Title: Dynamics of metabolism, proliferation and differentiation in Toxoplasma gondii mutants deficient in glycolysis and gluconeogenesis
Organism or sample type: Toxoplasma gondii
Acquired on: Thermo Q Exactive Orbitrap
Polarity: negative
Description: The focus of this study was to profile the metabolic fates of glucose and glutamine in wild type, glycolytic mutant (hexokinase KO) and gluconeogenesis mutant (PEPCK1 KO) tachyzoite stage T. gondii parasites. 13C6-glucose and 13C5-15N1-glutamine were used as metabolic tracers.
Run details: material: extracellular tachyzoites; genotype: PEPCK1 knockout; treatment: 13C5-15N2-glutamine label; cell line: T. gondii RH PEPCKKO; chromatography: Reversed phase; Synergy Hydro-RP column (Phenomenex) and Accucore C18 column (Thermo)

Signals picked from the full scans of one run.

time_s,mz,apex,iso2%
978,122.024,1.1e5,-
978,618.379,1.1e5,-
978,337.184,1.0e5,-
978,754.494,1.0e5,-
978,198.896,9.9e4,-
978,691.396,9.7e4,-
978,171.831,9.5e4,-
978,674.428,9.1e4,-
978,690.604,9.0e4,-
978,619.375,8.7e4,-
978,516.319,8.5e4,-
978,211.061,8.5e4,-
978,111.044,8.1e4,-
978,432.195,8.0e4,-
978,182.009,8.0e4,-
978,170.943,7.8e4,-
978,229.108,7.6e4,-
978,226.801,7.6e4,-
978,831.660,7.5e4,-
978,657.580,6.9e4,-
978,130.991,6.5e4,-
978,852.499,6.4e4,-
978,885.551,6.2e4,-
978,323.133,1.5e5,-
978,219.087,9.1e4,-
978,400.148,7.0e4,-
978,142.981,6.1e4,-
978,202.965,1.8e5,-
978,556.259,1.4e5,-
978,705.615,8.2e4,-
978,289.129,8.2e4,-
978,709.611,7.4e4,-
978,277.060,6.9e4,-
979,435.323,1.9e5,-
979,680.576,1.6e5,-
979,705.383,1.3e5,-
979,786.482,1.1e5,-
979,294.180,1.0e5,-
979,948.472,1.0e5,-
979,387.114,8.4e4,-
